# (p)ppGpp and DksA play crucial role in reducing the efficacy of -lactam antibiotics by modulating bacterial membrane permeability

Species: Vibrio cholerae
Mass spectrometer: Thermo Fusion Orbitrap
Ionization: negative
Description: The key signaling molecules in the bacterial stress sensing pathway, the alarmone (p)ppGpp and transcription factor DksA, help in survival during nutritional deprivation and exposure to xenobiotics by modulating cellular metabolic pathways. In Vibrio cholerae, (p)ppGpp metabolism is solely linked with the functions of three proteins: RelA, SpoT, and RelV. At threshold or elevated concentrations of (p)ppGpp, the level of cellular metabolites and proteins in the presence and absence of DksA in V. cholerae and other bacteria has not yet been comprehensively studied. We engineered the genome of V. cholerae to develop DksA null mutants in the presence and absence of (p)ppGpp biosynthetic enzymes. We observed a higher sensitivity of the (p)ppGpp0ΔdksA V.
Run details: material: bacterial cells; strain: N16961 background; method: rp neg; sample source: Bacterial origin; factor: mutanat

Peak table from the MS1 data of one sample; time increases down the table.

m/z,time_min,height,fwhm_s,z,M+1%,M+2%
440.9117,13.00,4.2e3,22,-,-,-
200.9653,13.00,4.0e3,55,-,-,-
159.9862,13.00,3.4e3,34,-,-,-
596.1656,13.03,1.3e4,57,2,40,-
315.9337,13.03,3.9e3,44,-,-,-
250.1450,13.03,3.6e3,20,-,-,-
298.9437,13.03,3.0e3,12,-,-,-
228.9633,13.06,3.5e3,12,-,-,-
410.9353,13.09,4.7e3,38,-,-,-
499.8900,13.09,3.2e3,16,-,-,-
160.8926,13.09,3.0e3,34,-,-,-
154.9281,13.09,2.8e3,34,-,-,-
114.9897,13.12,8.2e3,30,-,-,-
91.2350,13.12,5.9e3,14,-,-,-
147.0298,13.12,4.7e3,68,-,-,-
68.9955,13.12,4.7e3,19,-,-,-
396.9069,13.12,4.0e3,16,-,-,-
162.8933,13.12,3.3e3,25,-,-,-
444.8900,13.12,3.3e3,14,-,-,-
527.8721,13.12,2.8e3,16,-,-,-
561.5406,13.14,5.5e3,46,-,-,-
132.0300,13.14,4.2e3,75,-,-,-
460.8561,13.14,4.1e3,68,-,-,-
186.9295,13.14,4.1e3,18,-,-,-
598.8547,13.14,3.7e3,14,-,-,-
254.9266,13.14,3.5e3,11,-,-,-
185.1183,13.14,3.1e3,13,-,-,-
276.9241,13.17,3.8e3,11,-,-,-
431.9024,13.17,3.2e3,27,-,-,-
260.9322,13.17,3.0e3,22,-,-,-
392.9304,13.17,2.8e3,18,-,-,-
187.0975,13.20,1.4e4,247,-,-,-
406.9034,13.20,5.2e3,69,-,-,-
232.9446,13.20,3.9e3,71,-,-,-
167.9730,13.20,3.5e3,22,-,-,-
134.0471,13.23,3.1e4,77,-,-,-
201.1132,13.23,4.7e3,27,-,-,-
327.8594,13.23,4.4e3,52,-,-,-
222.9847,13.23,3.1e3,14,-,-,-
194.8556,13.23,3.0e3,18,-,-,-
